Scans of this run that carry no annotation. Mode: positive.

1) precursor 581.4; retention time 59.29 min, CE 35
(243.3,0.51)
(259.3,0.39)
(287.1,0.26)
(301.3,0.46)
(469.5,1.00)
(470.7,0.77)
(509.6,0.32)
(523.6,0.39)
(563.2,0.24)
(567.4,0.32)

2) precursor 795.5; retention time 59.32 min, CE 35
(331.4,0.47)
(487.5,0.44)
(503.5,0.47)
(545.3,0.66)
(603.8,0.79)
(661.7,0.98)
(662.4,0.49)
(719.6,0.57)
(737.6,1.00)
(795.9,0.47)

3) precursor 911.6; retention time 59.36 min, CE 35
(447.5,0.32)
(603.6,0.49)
(661.5,0.56)
(719.6,0.85)
(720.7,0.36)
(777.7,0.81)
(778.8,0.33)
(835.8,0.78)
(853.8,0.68)
(911.8,1.00)

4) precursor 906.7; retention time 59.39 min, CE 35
(348.8,0.08)
(407.2,0.09)
(465.2,0.08)
(522.9,0.05)
(523.5,0.03)
(581.1,0.12)
(639.3,0.07)
(831.4,0.04)
(888.8,0.17)
(889.4,1.00)

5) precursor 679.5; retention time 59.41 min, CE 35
(389.5,0.53)
(429.2,0.36)
(445.5,0.22)
(487.4,1.00)
(505.6,0.25)
(545.4,0.51)
(603.6,0.71)
(604.8,0.27)
(621.7,0.60)
(661.6,0.46)

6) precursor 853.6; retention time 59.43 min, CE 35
(389.4,0.29)
(561.6,0.41)
(603.5,0.40)
(661.7,0.56)
(719.7,0.40)
(720.6,0.27)
(777.8,0.71)
(795.7,0.35)
(797.0,0.32)
(853.6,1.00)

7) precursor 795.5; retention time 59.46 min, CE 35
(331.3,0.28)
(447.4,0.25)
(545.4,0.24)
(603.6,0.51)
(661.6,0.35)
(719.6,0.48)
(737.6,0.19)
(738.5,0.34)
(748.6,1.00)
(749.7,0.24)

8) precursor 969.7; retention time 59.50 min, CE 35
(447.4,0.19)
(603.7,0.23)
(661.7,0.25)
(677.7,0.19)
(719.7,0.33)
(777.6,0.30)
(778.8,0.21)
(835.7,0.46)
(893.8,0.39)
(969.9,1.00)

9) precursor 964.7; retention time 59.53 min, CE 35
(407.3,0.07)
(425.5,0.08)
(465.1,0.08)
(522.8,0.15)
(581.0,0.15)
(639.2,0.08)
(755.0,0.04)
(871.6,0.06)
(888.7,0.05)
(947.2,1.00)

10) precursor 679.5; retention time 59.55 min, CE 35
(387.4,0.35)
(429.3,0.68)
(445.2,0.28)
(447.2,0.24)
(487.5,0.29)
(488.5,0.34)
(545.5,1.00)
(603.6,0.72)
(621.6,0.66)
(661.7,0.46)

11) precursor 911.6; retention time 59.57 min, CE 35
(447.6,0.39)
(561.5,0.36)
(603.4,0.86)
(719.7,0.32)
(777.6,0.75)
(778.7,0.53)
(835.6,0.79)
(836.8,0.28)
(853.6,0.83)
(911.8,1.00)

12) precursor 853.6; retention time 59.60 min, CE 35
(389.6,0.18)
(505.5,0.21)
(661.6,0.19)
(679.6,0.16)
(719.8,0.24)
(720.6,0.18)
(777.8,0.22)
(806.7,1.00)
(807.8,0.30)
(853.6,0.31)

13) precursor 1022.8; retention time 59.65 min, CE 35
(347.8,0.15)
(425.4,0.24)
(465.3,0.15)
(523.4,0.18)
(580.8,0.25)
(639.3,0.16)
(697.1,0.20)
(755.2,0.39)
(1005.1,0.52)
(1005.7,1.00)

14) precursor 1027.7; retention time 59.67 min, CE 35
(661.4,0.22)
(677.6,0.20)
(719.5,0.22)
(777.7,0.40)
(835.8,0.40)
(836.8,0.17)
(893.7,0.39)
(894.8,0.26)
(951.9,0.45)
(1028.0,1.00)

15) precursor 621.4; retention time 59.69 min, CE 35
(273.3,0.29)
(331.3,0.64)
(389.2,0.34)
(429.4,0.33)
(445.4,0.30)
(447.5,0.33)
(487.3,0.82)
(545.5,1.00)
(563.6,0.56)
(603.7,0.31)

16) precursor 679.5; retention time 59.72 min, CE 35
(331.3,0.55)
(389.4,0.60)
(429.3,0.40)
(447.4,0.34)
(487.4,0.79)
(505.6,0.45)
(545.7,1.00)
(561.5,0.37)
(603.5,0.87)
(621.5,0.78)

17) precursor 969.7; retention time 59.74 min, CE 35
(389.4,0.30)
(677.4,0.38)
(719.7,0.53)
(777.8,0.34)
(793.9,0.41)
(835.9,0.75)
(853.5,0.31)
(893.8,0.51)
(911.9,0.50)
(969.8,1.00)

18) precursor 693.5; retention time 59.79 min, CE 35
(445.2,0.78)
(518.7,0.54)
(545.5,0.61)
(587.5,0.94)
(604.0,0.80)
(619.7,0.84)
(647.1,0.44)
(649.6,0.53)
(675.4,0.85)
(693.8,1.00)

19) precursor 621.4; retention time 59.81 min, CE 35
(329.3,0.19)
(331.3,0.29)
(387.3,0.29)
(389.4,0.20)
(447.4,0.38)
(487.5,0.57)
(545.5,1.00)
(563.5,0.43)
(564.4,0.21)
(603.2,0.19)

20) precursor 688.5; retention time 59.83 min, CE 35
(265.4,0.09)
(415.3,0.08)
(455.0,0.07)
(458.2,0.06)
(472.2,0.12)
(503.2,0.07)
(643.9,0.06)
(658.6,0.23)
(670.4,0.17)
(671.6,1.00)

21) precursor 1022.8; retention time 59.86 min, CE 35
(677.8,0.16)
(696.3,0.77)
(697.0,0.55)
(754.6,0.99)
(854.1,0.28)
(974.2,0.37)
(1005.1,1.00)
(1006.0,0.24)

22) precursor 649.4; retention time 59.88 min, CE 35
(271.1,0.08)
(345.3,0.05)
(517.7,0.04)
(533.6,0.10)
(545.5,0.19)
(599.9,0.05)
(603.5,1.00)
(604.7,0.47)
(605.8,0.07)
(607.6,0.13)

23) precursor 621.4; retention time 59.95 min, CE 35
(371.4,0.39)
(389.5,0.27)
(429.5,0.61)
(487.5,1.00)
(488.6,0.38)
(545.5,0.80)
(563.5,0.80)
(564.4,0.34)
(603.6,0.44)
(604.4,0.25)

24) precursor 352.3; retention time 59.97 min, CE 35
(127.1,0.05)
(311.2,1.00)
(328.4,0.13)
(329.2,0.48)

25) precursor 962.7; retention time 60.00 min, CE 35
(622.5,0.33)
(661.7,0.33)
(760.0,1.00)
(847.9,0.34)
(853.2,0.25)
(883.5,0.14)
(917.6,0.17)
(945.3,0.39)

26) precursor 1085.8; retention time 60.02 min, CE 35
(447.5,0.16)
(485.4,0.16)
(679.8,0.16)
(835.8,0.32)
(949.4,0.21)
(951.8,0.21)
(1009.8,0.29)
(1010.6,0.32)
(1012.1,0.23)
(1086.1,1.00)

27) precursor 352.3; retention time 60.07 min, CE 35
(282.2,0.04)
(311.2,1.00)
(328.4,0.15)
(329.1,0.50)

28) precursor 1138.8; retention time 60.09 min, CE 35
(739.2,0.66)
(755.5,0.69)
(773.4,1.00)
(813.5,0.84)
(856.0,0.84)
(870.8,0.70)
(929.5,0.70)
(966.7,0.69)
(1079.1,0.75)
(1121.5,0.93)

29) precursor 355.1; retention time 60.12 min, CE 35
(267.1,1.00)
(284.9,0.23)
(313.4,0.10)
(331.1,0.06)
(337.2,0.07)
(339.2,0.05)

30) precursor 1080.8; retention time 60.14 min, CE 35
(465.3,0.92)
(506.5,0.80)
(854.3,0.73)
(867.3,0.50)
(872.8,0.51)
(943.9,0.44)
(949.8,0.50)
(1040.0,0.85)
(1045.5,0.51)
(1063.5,1.00)

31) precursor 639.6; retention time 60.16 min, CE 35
(311.3,0.49)
(328.6,0.45)
(386.9,0.26)
(388.5,0.27)
(519.5,0.32)
(565.4,0.24)
(603.3,0.30)
(621.3,1.00)
(622.2,0.24)
(623.0,0.25)

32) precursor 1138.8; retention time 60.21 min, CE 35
(523.0,1.00)
(657.4,0.46)
(697.0,0.32)
(887.4,0.30)
(1008.5,0.72)
(1067.7,0.43)
(1076.4,0.62)
(1097.6,0.78)
(1102.9,0.29)
(1121.1,0.34)

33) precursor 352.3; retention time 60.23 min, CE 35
(127.1,0.05)
(311.2,1.00)
(328.9,0.54)

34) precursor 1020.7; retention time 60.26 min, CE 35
(901.2,0.62)
(917.7,0.65)
(919.6,0.51)
(929.4,0.97)
(931.3,0.63)
(944.2,0.72)
(964.5,0.95)
(967.5,0.76)
(984.3,0.56)
(1002.7,1.00)

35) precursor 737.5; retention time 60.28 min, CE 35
(331.5,0.39)
(487.5,0.67)
(561.5,0.50)
(603.5,0.96)
(661.7,1.00)
(691.9,0.36)
(705.9,0.57)
(717.2,0.50)
(718.9,0.70)
(719.6,0.65)

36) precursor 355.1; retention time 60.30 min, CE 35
(267.0,1.00)
(284.9,0.18)
(313.2,0.06)
(337.3,0.10)

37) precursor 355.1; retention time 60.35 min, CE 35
(267.0,1.00)
(284.9,0.14)
(337.1,0.05)
(339.2,0.05)

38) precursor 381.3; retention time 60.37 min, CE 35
(183.1,0.11)
(236.2,0.10)
(250.8,0.17)
(279.1,0.14)
(301.3,0.14)
(340.1,0.12)
(345.3,0.25)
(353.2,0.15)
(363.3,1.00)
(364.4,0.16)

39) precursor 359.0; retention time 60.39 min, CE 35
(268.2,0.04)
(269.2,0.18)
(270.1,0.33)
(271.0,0.09)
(302.1,0.05)
(314.1,0.05)
(327.0,0.13)
(340.4,0.12)
(341.1,1.00)
(342.3,0.09)

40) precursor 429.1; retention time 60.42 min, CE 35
(319.2,0.04)
(341.1,1.00)
(358.7,0.04)
(383.3,0.05)
(410.4,0.07)
(411.3,0.07)

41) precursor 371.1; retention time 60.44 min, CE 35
(353.3,0.04)
(355.1,1.00)

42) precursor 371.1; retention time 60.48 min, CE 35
(355.2,1.00)

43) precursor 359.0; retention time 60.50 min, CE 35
(268.2,0.08)
(268.9,0.23)
(270.0,0.49)
(270.9,0.17)
(287.0,0.12)
(312.9,0.13)
(327.0,0.18)
(329.1,0.10)
(340.5,0.15)
(341.1,1.00)

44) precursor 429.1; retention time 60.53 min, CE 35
(318.9,0.06)
(341.1,1.00)
(358.6,0.11)
(383.2,0.07)
(410.6,0.05)
(411.4,0.06)

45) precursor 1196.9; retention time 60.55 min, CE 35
(523.1,0.28)
(589.6,0.21)
(782.3,0.22)
(1069.9,0.23)
(1117.3,0.40)
(1123.2,0.30)
(1157.0,0.33)
(1158.5,0.20)
(1160.6,1.00)
(1178.3,0.42)

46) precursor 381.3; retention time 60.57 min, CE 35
(289.4,0.27)
(305.3,0.38)
(309.8,0.27)
(321.5,0.35)
(322.4,0.25)
(335.2,0.67)
(340.1,0.37)
(353.3,0.42)
(362.8,0.70)
(363.4,1.00)

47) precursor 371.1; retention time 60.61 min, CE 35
(353.1,0.03)
(355.1,1.00)

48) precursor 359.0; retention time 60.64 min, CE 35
(230.1,0.06)
(269.2,0.22)
(270.1,0.33)
(271.0,0.18)
(287.2,0.07)
(313.2,0.07)
(326.9,0.09)
(340.5,0.06)
(341.1,1.00)
(343.0,0.08)

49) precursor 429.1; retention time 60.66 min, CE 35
(319.0,0.06)
(341.1,1.00)
(358.2,0.09)
(358.9,0.04)
(383.2,0.03)
(410.5,0.03)
(411.2,0.04)

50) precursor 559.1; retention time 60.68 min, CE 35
(499.3,0.35)
(512.0,0.48)
(513.1,0.44)
(513.9,0.37)
(524.4,0.44)
(536.1,0.32)
(540.0,0.29)
(540.7,1.00)
(541.5,0.94)
(550.2,0.29)

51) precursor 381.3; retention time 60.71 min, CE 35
(217.0,0.12)
(321.0,0.12)
(336.2,0.11)
(337.3,0.10)
(339.0,0.12)
(339.8,0.22)
(352.5,0.10)
(361.2,0.23)
(362.3,0.16)
(363.2,1.00)

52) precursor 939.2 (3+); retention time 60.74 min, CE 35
(585.1,0.40)
(669.6,0.41)
(1069.7,0.34)
(1074.5,0.50)
(1091.5,0.37)
(1168.7,0.62)
(1236.7,1.00)
(1237.7,0.56)
(1281.8,0.37)
(1451.9,0.60)

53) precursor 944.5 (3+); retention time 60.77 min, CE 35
(669.4,0.16)
(909.2,0.36)
(917.7,0.09)
(923.1,0.36)
(923.8,1.00)
(1082.4,0.13)
(1168.7,0.10)
(1245.1,0.08)
(1281.9,0.10)
(1352.8,0.10)

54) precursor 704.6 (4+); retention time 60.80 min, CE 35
(535.5,0.36)
(585.0,0.49)
(641.5,0.48)
(676.9,0.55)
(683.0,0.49)
(733.1,0.52)
(768.1,1.00)
(824.6,0.82)
(874.2,0.91)
(960.4,0.41)

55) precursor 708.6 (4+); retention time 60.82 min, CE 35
(585.1,0.72)
(677.2,0.76)
(690.8,0.48)
(740.4,0.51)
(741.0,1.00)
(775.9,0.64)
(832.6,0.96)
(882.0,0.61)
(883.0,0.98)
(895.8,0.72)

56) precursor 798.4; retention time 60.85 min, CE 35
(449.2,0.05)
(669.5,1.00)
(753.5,0.05)
(754.4,0.08)
(763.4,0.05)
(768.1,0.05)
(770.4,0.35)
(771.4,0.05)
(780.3,0.25)
(781.6,0.21)

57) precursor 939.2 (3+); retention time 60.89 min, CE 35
(669.4,0.66)
(765.5,0.40)
(1168.7,0.71)
(1170.9,0.38)
(1236.9,1.00)
(1237.9,0.42)
(1281.9,0.51)
(1335.8,0.51)
(1352.8,0.54)
(1451.9,0.68)

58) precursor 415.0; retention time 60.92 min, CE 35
(327.0,1.00)
(344.9,0.09)
(396.3,0.09)
(397.2,0.09)
(399.1,0.05)

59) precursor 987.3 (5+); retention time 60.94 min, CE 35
(927.9,0.19)
(932.4,0.58)
(967.9,0.22)
(969.6,0.19)
(994.4,0.16)
(1051.1,0.19)
(1080.2,0.17)
(1207.6,0.11)
(1237.0,0.15)
(1242.6,1.00)

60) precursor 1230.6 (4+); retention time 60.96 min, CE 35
(604.1,0.18)
(1200.6,0.21)
(1204.3,0.26)
(1212.7,0.36)
(1276.0,1.00)
(1366.7,0.34)
(1472.2,0.21)
(1476.9,0.23)
(1577.1,0.19)
(1586.5,0.19)

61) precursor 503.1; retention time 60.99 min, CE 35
(221.1,0.08)
(281.1,1.00)
(298.6,0.08)
(341.1,0.14)
(415.2,0.30)
(457.0,0.05)
(484.2,0.06)
(485.2,0.08)
(486.3,0.04)
(502.9,0.03)

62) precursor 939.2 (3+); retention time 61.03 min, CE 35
(584.9,0.62)
(669.6,0.72)
(1069.8,0.68)
(1074.5,0.86)
(1168.8,0.79)
(1237.0,1.00)
(1238.0,0.62)
(1352.9,0.71)
(1451.9,0.86)
(1453.0,0.53)

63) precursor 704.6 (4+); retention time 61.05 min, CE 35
(585.0,0.31)
(676.9,0.35)
(677.5,0.32)
(687.2,0.34)
(732.8,1.00)
(767.9,0.54)
(768.8,0.75)
(824.7,0.76)
(857.9,0.32)
(874.8,0.42)

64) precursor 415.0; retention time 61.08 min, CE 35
(326.9,1.00)
(344.9,0.07)
(396.2,0.04)
(397.3,0.08)
(399.1,0.04)

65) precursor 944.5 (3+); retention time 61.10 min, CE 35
(669.5,0.16)
(909.3,0.34)
(923.5,1.00)
(924.2,0.39)
(927.1,0.09)
(932.6,0.10)
(1069.8,0.10)
(1082.3,0.11)
(1091.6,0.10)
(1169.1,0.17)

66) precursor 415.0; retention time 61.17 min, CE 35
(327.1,1.00)
(344.7,0.15)
(396.3,0.06)
(397.2,0.08)

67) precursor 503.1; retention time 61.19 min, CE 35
(221.2,0.12)
(281.1,1.00)
(298.4,0.04)
(299.0,0.05)
(341.2,0.11)
(415.2,0.24)
(443.6,0.03)
(482.8,0.03)
(484.0,0.03)
(485.1,0.14)

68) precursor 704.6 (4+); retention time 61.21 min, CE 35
(585.0,0.72)
(644.9,0.83)
(677.0,0.78)
(683.9,0.66)
(686.2,0.82)
(687.2,0.69)
(732.6,0.60)
(768.3,0.72)
(824.9,1.00)
(874.2,0.92)

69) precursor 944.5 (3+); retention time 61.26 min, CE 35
(668.6,0.13)
(909.1,0.28)
(923.4,1.00)
(924.1,0.47)
(925.4,0.21)
(1028.8,0.10)
(1082.7,0.18)
(1091.2,0.14)
(1252.5,0.11)
(1352.5,0.14)

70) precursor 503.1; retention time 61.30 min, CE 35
(221.0,0.11)
(265.0,0.05)
(281.1,1.00)
(298.5,0.09)
(341.1,0.13)
(415.1,0.25)
(484.4,0.03)
(485.1,0.15)

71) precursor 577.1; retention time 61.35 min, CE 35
(221.2,0.49)
(281.1,0.23)
(355.1,0.60)
(415.0,0.28)
(518.1,0.20)
(554.1,0.20)
(557.0,0.19)
(558.5,0.46)
(559.1,1.00)
(560.2,0.19)

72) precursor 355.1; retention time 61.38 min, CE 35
(267.0,1.00)
(284.9,0.18)
(339.2,0.04)

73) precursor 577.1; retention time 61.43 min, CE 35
(221.1,0.42)
(281.1,0.28)
(355.2,0.48)
(415.2,0.20)
(517.8,0.23)
(530.2,0.25)
(531.1,0.23)
(536.0,0.21)
(559.0,1.00)
(567.7,0.24)

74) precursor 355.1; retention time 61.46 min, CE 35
(267.0,1.00)
(285.0,0.16)
(339.1,0.05)

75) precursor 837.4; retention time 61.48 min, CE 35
(761.1,0.34)
(778.0,0.42)
(784.0,0.37)
(791.3,0.78)
(792.2,0.90)
(801.3,0.75)
(812.9,0.50)
(818.4,0.72)
(819.0,1.00)
(823.7,0.70)

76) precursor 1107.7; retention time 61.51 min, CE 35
(933.5,0.06)
(997.2,0.07)
(1077.2,1.00)
(1078.0,0.09)
(1078.9,0.08)
(1084.1,0.07)
(1088.7,0.45)
(1089.8,0.06)
(1094.9,0.06)
(1095.5,0.12)

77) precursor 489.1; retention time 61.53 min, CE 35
(401.1,1.00)
(418.7,0.05)
(429.0,0.03)
(429.9,0.07)
(468.8,0.04)
(470.4,0.08)
(471.0,0.20)
(472.0,0.04)

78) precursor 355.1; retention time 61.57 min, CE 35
(267.1,1.00)
(285.0,0.17)
(337.0,0.05)
(339.0,0.05)

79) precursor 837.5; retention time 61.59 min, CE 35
(777.6,0.38)
(783.3,0.61)
(793.9,0.87)
(794.7,0.59)
(804.0,0.42)
(811.2,0.48)
(813.4,0.30)
(818.5,0.58)
(819.2,1.00)
(822.0,0.30)

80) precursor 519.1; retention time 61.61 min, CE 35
(281.1,0.44)
(459.5,0.14)
(460.2,0.09)
(473.1,0.08)
(477.4,0.08)
(478.1,0.10)
(499.1,0.09)
(500.8,1.00)
(503.1,0.23)
(518.9,0.10)

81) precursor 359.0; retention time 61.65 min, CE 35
(268.2,0.04)
(269.0,0.15)
(270.1,0.15)
(271.0,0.05)
(287.6,0.04)
(318.1,0.04)
(327.0,0.07)
(341.0,1.00)
(342.0,0.06)
(358.9,0.09)

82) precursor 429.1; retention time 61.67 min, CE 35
(318.9,0.06)
(341.0,1.00)
(358.0,0.04)
(358.8,0.12)
(411.0,0.08)

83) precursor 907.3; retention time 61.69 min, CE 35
(820.8,0.27)
(857.2,0.31)
(861.7,1.00)
(862.8,0.23)
(871.4,0.73)
(872.8,0.33)
(883.9,0.39)
(889.3,0.26)
(890.0,0.29)
(894.2,0.27)

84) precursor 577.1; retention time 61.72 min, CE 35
(221.1,0.41)
(281.2,0.52)
(355.2,0.44)
(414.9,0.35)
(489.0,0.53)
(517.8,0.35)
(531.0,0.32)
(556.9,0.22)
(558.4,0.68)
(559.1,1.00)

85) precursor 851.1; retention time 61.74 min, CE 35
(757.0,0.57)
(781.1,0.40)
(791.9,0.24)
(805.0,0.30)
(814.8,0.40)
(820.9,0.23)
(828.8,0.64)
(832.5,0.57)
(833.2,1.00)
(836.0,0.29)

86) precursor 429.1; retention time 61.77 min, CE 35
(319.0,0.05)
(341.1,1.00)
(357.9,0.05)
(358.8,0.09)
(410.8,0.08)

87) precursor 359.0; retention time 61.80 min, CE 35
(268.2,0.05)
(269.0,0.09)
(270.0,0.19)
(271.1,0.11)
(318.0,0.04)
(323.0,0.04)
(327.0,0.09)
(341.0,1.00)

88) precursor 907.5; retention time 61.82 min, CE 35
(810.8,0.30)
(859.8,0.41)
(861.3,0.30)
(862.0,0.46)
(871.5,0.36)
(873.3,1.00)
(882.2,0.37)
(884.2,0.72)
(894.3,0.31)
(895.0,0.26)

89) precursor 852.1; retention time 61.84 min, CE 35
(804.5,0.40)
(810.5,0.95)
(818.4,0.43)
(825.4,0.82)
(828.5,1.00)
(829.5,0.66)
(833.0,0.73)
(833.9,0.55)
(837.5,0.45)
(838.9,0.75)

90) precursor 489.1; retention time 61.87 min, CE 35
(401.1,1.00)
(418.7,0.04)
(429.5,0.07)
(430.1,0.05)
(448.0,0.04)
(470.3,0.04)
(470.9,0.27)
(488.8,0.05)

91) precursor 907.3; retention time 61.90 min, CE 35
(824.7,0.22)
(850.6,0.26)
(861.8,0.91)
(865.8,0.25)
(871.2,0.36)
(873.2,0.77)
(883.2,0.42)
(884.3,1.00)
(892.3,0.44)
(894.3,0.52)

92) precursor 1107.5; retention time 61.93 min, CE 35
(1072.9,0.05)
(1075.5,0.14)
(1077.2,1.00)
(1078.1,0.13)
(1078.8,0.17)
(1081.5,0.04)
(1084.7,0.05)
(1087.8,0.05)
(1088.4,0.34)
(1089.2,0.15)

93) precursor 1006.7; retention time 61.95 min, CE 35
(966.7,0.05)
(979.4,0.75)
(980.0,1.00)
(980.7,0.23)
(982.4,0.10)
(986.3,0.05)
(989.2,0.29)
(990.1,0.58)
(991.1,0.05)
(992.0,0.05)

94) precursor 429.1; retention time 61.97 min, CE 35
(318.9,0.05)
(341.1,1.00)
(358.6,0.12)
(410.9,0.07)

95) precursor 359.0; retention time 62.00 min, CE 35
(268.2,0.05)
(269.1,0.11)
(270.1,0.20)
(271.1,0.05)
(287.3,0.03)
(327.0,0.07)
(341.0,1.00)
(343.1,0.04)
(359.0,0.05)

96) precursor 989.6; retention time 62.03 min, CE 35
(894.4,0.33)
(908.1,0.33)
(933.1,0.40)
(951.9,0.38)
(970.1,0.64)
(971.2,0.39)
(972.7,1.00)
(974.8,0.45)
(976.2,0.93)
(977.5,0.37)

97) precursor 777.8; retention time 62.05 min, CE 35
(642.7,0.33)
(735.5,0.40)
(741.0,0.37)
(747.8,0.56)
(757.4,0.35)
(758.8,0.42)
(759.8,1.00)
(764.9,0.54)
(765.7,0.64)
(767.5,0.38)

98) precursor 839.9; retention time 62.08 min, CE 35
(774.4,0.33)
(785.3,0.37)
(795.5,0.42)
(803.2,0.42)
(805.7,1.00)
(807.0,0.28)
(809.3,0.26)
(814.7,0.99)
(816.0,0.29)
(817.1,0.30)

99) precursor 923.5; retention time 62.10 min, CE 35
(843.2,0.23)
(893.1,0.28)
(896.6,0.29)
(899.3,1.00)
(900.4,0.98)
(907.3,0.28)
(909.2,0.42)
(910.0,0.34)
(910.8,0.25)
(912.1,0.32)

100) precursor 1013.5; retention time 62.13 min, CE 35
(703.6,0.25)
(901.6,0.15)
(920.5,0.17)
(931.3,0.21)
(943.5,0.20)
(954.0,0.53)
(978.9,1.00)
(994.4,0.14)
(995.7,0.97)
(996.5,0.44)

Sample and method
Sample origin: Homo sapiens
MS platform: Thermo LTQ XL
Method: gel loaded with 2ug_Protein
Treatment: exercise on treadmill
Material: sweat
Fraction: gel slice L
Run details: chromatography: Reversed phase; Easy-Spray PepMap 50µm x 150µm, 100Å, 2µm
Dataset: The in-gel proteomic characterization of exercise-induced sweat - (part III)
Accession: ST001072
